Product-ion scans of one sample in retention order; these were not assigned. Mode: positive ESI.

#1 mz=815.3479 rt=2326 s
strong (>30%): 194.946
medium (5-30%): 798.679 797.718
weak (<5%): 805.643 796.709 780.665 769.974 658.484 596.456 586.546 559.445 311.290

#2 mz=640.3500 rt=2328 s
strong (>30%): 584.247
medium (5-30%): 584.322 583.243 528.188 527.187 434.168 396.094 395.096 394.095 356.198 355.197 354.195 332.136 242.753

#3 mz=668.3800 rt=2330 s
strong (>30%): 623.323
medium (5-30%): 622.319 567.260 511.196 510.194 336.184
weak (<5%): 566.257 455.133 454.130 337.185 335.181 280.120 279.117 272.212

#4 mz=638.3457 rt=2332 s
strong (>30%): 582.318 582.242 354.195 353.191
medium (5-30%): 581.302 581.227 526.249 526.184 525.175 394.094 393.090 297.128 165.033
weak (<5%): 337.027

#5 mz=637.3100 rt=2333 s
strong (>30%): 581.240 353.191
medium (5-30%): 581.318 525.182 393.091
weak (<5%): 525.251

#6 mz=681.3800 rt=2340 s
strong (>30%): 622.405
medium (5-30%): 663.444 649.297 637.524 636.513 628.468 625.248 621.597 618.391 615.619 590.268 524.354 497.960 221.174

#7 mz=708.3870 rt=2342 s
strong (>30%): 663.482 621.323
medium (5-30%): 690.530 667.225 292.265 291.253
weak (<5%): 691.608 678.432 673.701 645.439 427.154

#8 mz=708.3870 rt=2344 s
strong (>30%): 663.437 621.323
medium (5-30%): 690.391 667.378 292.176 291.240
weak (<5%): 691.448 682.554 652.347 650.254 645.493 622.248 607.389

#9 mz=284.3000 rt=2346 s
strong (>30%): 284.304 267.319 266.321 249.309
medium (5-30%): 248.302
weak (<5%): 223.046 207.085 186.206 184.234 172.195 158.188 149.185 138.123 97.122

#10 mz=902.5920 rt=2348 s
strong (>30%): 885.741 867.807 844.325 841.328 820.951 814.433 696.458 690.514 632.621 629.859 604.359 603.630 550.174 311.257

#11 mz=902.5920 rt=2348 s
strong (>30%): 902.596 603.779
medium (5-30%): 885.810 884.691 867.817 841.892 784.376 782.310 754.596 708.543 697.847 621.365 604.545 311.289

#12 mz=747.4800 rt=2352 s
strong (>30%): 133.087 111.093
medium (5-30%): 184.075 177.114
weak (<5%): 576.246 559.561 323.858 287.900 221.135 185.081 172.104 124.082 117.092 98.048

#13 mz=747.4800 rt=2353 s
strong (>30%): 739.703 739.033 730.409 695.286 613.006 355.988
medium (5-30%): 729.440 702.650 537.993 466.194 377.823 333.818 221.199 199.160

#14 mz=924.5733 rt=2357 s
strong (>30%): 907.735 868.538 866.305 811.889 794.575 748.449 676.535 645.219 643.309 641.405
medium (5-30%): 906.150 890.782 771.880 529.363

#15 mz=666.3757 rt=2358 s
strong (>30%): 621.317 509.190
medium (5-30%): 565.254 453.128 335.180 279.117 271.209
weak (<5%): 433.159 223.054 215.145

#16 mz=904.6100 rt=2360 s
strong (>30%): 887.702 886.748 825.806 813.658 725.428 604.064 312.382 311.383 309.284
medium (5-30%): 604.958 551.521 509.804 480.791 427.344

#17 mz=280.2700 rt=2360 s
strong (>30%): 280.267 263.240
medium (5-30%): 245.229 109.102 95.087
weak (<5%): 179.181 165.166 163.150 149.134 137.134 135.118 128.108 123.118 114.093

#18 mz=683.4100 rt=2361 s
strong (>30%): 638.352 582.290
medium (5-30%): 637.347 581.286 354.195 353.191
weak (<5%): 526.227

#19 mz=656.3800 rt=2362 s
strong (>30%): 555.309 499.244
medium (5-30%): 581.844 561.931 544.205 543.192 337.278 314.236 311.297 291.762 282.873 209.203 177.115 133.087

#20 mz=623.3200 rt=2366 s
strong (>30%): 623.324
medium (5-30%): 435.165 434.162 433.159
weak (<5%): 566.259 379.103 378.099 377.096 321.032 296.117 295.113 245.000 148.122 147.118

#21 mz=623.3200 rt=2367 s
strong (>30%): 623.321 567.277 566.339 511.206 434.156 433.150
medium (5-30%): 510.224 435.165 417.175 378.078 377.161 337.198 336.167 272.202

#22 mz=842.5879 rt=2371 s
strong (>30%): 826.002 824.750 816.132 797.387 792.693 787.356 775.362 734.217 653.498 559.443 539.774 521.513 427.518 193.125

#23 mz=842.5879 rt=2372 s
strong (>30%): 822.514 796.717 782.919 753.409 749.193 659.390 631.404 587.481 572.271 559.161 407.365 311.225 299.674 205.158

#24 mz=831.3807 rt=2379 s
strong (>30%): 195.038 116.969
medium (5-30%): 353.191 311.297
weak (<5%): 637.347 581.285 312.302 134.980

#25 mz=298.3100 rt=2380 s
strong (>30%): 281.279 263.331 244.275 243.293
medium (5-30%): 252.243 245.238 242.169 229.235 212.251 186.175 111.124
weak (<5%): 267.324 256.268 220.150

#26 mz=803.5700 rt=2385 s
strong (>30%): 786.735 786.039 220.157 219.178
medium (5-30%): 803.581 784.809 768.456 730.605 618.341 562.382 505.210 221.156 204.113 203.115

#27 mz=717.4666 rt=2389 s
strong (>30%): 700.414
medium (5-30%): 699.392 644.351 588.349 532.293 191.046
weak (<5%): 701.054 661.516 643.485 576.132 508.448

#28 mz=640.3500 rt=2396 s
strong (>30%): 584.301 583.299 356.199 355.197 354.195
medium (5-30%): 584.237 528.239 527.232 395.098 353.189 298.131 167.038 166.035 165.033

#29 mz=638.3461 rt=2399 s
strong (>30%): 582.302 582.227 581.291 354.194 353.191
medium (5-30%): 526.238 526.176 525.230 394.093 393.090 337.027 297.128 241.065 165.033

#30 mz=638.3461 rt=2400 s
strong (>30%): 582.315 581.319
medium (5-30%): 621.305 354.194 353.172
weak (<5%): 583.244 526.238 525.233

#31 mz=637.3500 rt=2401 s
strong (>30%): 581.304 581.231 353.191
medium (5-30%): 525.240 525.176 393.090 337.027 297.128 241.064 165.033
weak (<5%): 469.121 239.085 229.101 147.119

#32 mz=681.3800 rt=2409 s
strong (>30%): 673.094 622.323
medium (5-30%): 663.573 646.479 637.569 621.328 547.001 509.748 400.105 377.921 355.817 287.284 195.087 177.053

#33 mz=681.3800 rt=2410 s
strong (>30%): 673.093 622.402
medium (5-30%): 664.455 663.349 651.128 649.336 623.159 621.489 575.925 546.891 440.143 385.392 303.282 177.022

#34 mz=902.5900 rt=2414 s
strong (>30%): 603.633 311.319
medium (5-30%): 885.691 884.732 867.797 857.548 842.324 837.776 830.538 806.590 735.600 621.350 565.518 329.198

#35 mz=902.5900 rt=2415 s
strong (>30%): 885.805 884.671 817.388 604.558 603.650 311.297
medium (5-30%): 842.668 731.175 725.672 680.504 643.328 641.442 309.325 270.323

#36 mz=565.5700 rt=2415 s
strong (>30%): 509.234
medium (5-30%): 510.258 453.186 335.154 284.255 282.268 271.197 241.187 215.100
weak (<5%): 377.164 309.251 281.217 279.120

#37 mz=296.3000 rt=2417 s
strong (>30%): 279.244 261.280
medium (5-30%): 265.190 247.267 240.243 226.191 212.251 198.235 184.235 156.198 142.096 128.107
weak (<5%): 170.096 163.208

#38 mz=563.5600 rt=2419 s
strong (>30%): 282.232
medium (5-30%): 546.982 545.482 503.569 491.489 283.219 280.278
weak (<5%): 554.952 507.287 475.314 307.332 297.167 265.287 247.255

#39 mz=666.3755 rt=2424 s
strong (>30%): 621.317 509.190
medium (5-30%): 565.254 453.128 335.181 279.117 271.208
weak (<5%): 433.159 223.054 215.145

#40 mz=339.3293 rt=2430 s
strong (>30%): 321.306 303.294
medium (5-30%): 322.337 304.259 267.241 241.293 227.212 197.231 193.219 165.205 151.183 137.044 97.112 95.134

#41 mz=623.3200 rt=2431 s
strong (>30%): 623.324
medium (5-30%): 435.165 434.162 433.159
weak (<5%): 378.098 377.095 321.032 296.115 295.112 245.000 190.169 189.166 148.122 147.118

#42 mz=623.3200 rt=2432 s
strong (>30%): 567.300 566.306 511.197 510.246 434.168 433.158 417.175
medium (5-30%): 509.186 435.179 378.050 377.088 336.173 335.168 272.251

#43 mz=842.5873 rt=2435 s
strong (>30%): 825.996 824.900 786.644 764.625 753.354 739.288 652.396 651.426 645.831 627.498 559.653 558.441 557.476 534.503

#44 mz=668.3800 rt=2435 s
strong (>30%): 623.323
medium (5-30%): 622.319 567.259 566.257 511.196 510.194
weak (<5%): 337.186 336.184 335.180 272.212

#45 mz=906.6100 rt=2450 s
strong (>30%): 890.728 889.667 888.911 863.970 821.851 774.979 773.813 772.108 695.616 684.362 623.681 537.671 506.512 429.258

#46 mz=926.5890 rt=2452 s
strong (>30%): 890.560 869.475 863.544 845.717 824.622 707.419 643.611 620.034 614.516 552.264 533.432 532.073 425.517
medium (5-30%): 524.452

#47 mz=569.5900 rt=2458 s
strong (>30%): 286.260 285.250 284.263
medium (5-30%): 552.439 551.429 513.322
weak (<5%): 497.438

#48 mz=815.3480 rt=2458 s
strong (>30%): 195.038
medium (5-30%): 184.076 116.969
weak (<5%): 659.484 603.332 488.317 444.879 432.030 332.001 311.298 238.961 176.028 172.134 170.074

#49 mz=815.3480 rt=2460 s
strong (>30%): 195.015
medium (5-30%): 311.371
weak (<5%): 798.666 797.843 796.915 769.569 759.563 755.496 596.430 414.342 312.276 285.710 219.170 184.097

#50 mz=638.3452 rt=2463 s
strong (>30%): 582.249
medium (5-30%): 582.328 581.244 526.188 525.185 394.094 393.090 354.194 353.192
weak (<5%): 469.128 338.029 337.026 284.296 165.032

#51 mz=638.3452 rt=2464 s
strong (>30%): 621.330 582.278
medium (5-30%): 581.304
weak (<5%): 629.567 583.235 526.217 353.229

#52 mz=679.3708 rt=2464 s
strong (>30%): 662.553 661.517 623.300
medium (5-30%): 622.026 619.395 607.350 603.213 575.608 558.305 537.520 509.506 465.448 413.119 221.095

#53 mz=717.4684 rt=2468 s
strong (>30%): 700.475 644.442
medium (5-30%): 699.832 532.360 410.287 191.119
weak (<5%): 699.025 661.540 643.076 588.386

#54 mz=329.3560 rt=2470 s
strong (>30%): 268.266 195.038 98.985
medium (5-30%): 312.304 268.952 185.211 184.207 174.995 116.969 109.102 99.028
weak (<5%): 256.267 231.181 123.083

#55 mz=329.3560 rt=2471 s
strong (>30%): 311.215 252.952 251.025
medium (5-30%): 312.204 293.241 273.174 268.273 259.324 177.056 175.110
weak (<5%): 301.273 252.127 237.247 185.216

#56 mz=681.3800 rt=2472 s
strong (>30%): 672.947 622.375 398.286
medium (5-30%): 664.547 663.459 651.081 621.304 546.938 475.289 443.997 397.359 385.419 377.879 310.115

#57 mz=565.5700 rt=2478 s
strong (>30%): 509.226 284.290 282.297
medium (5-30%): 453.144 335.177 309.338 281.305 279.130 271.175 215.017
weak (<5%): 510.276 377.096 265.256 241.249

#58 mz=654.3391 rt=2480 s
strong (>30%): 598.229 542.166 311.297
medium (5-30%): 637.312 597.230 581.247 541.160 409.070 371.176 330.101 329.097 206.061
weak (<5%): 133.087 104.046

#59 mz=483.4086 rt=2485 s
strong (>30%): 465.385 411.336
medium (5-30%): 393.337 339.244
weak (<5%): 466.236 429.337 411.999

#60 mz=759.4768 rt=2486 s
strong (>30%): 686.435 630.352 524.334 468.254 184.079
medium (5-30%): 742.489 741.623 703.491 640.419 629.222 617.860 281.045 219.246 185.064

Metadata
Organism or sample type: Mus musculus
Mass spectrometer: LTQ Orbitrap Velos
Study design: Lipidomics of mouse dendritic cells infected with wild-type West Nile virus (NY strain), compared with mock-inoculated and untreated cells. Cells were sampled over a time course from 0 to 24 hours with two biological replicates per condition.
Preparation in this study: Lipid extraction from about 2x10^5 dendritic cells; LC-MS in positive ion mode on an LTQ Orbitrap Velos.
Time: 4 h
Treatment: West Nile virus wild type (WNV-NY)
Material: dendritic cells
Method: lipidomics, positive mode, LTQ Orbitrap Velos
Project: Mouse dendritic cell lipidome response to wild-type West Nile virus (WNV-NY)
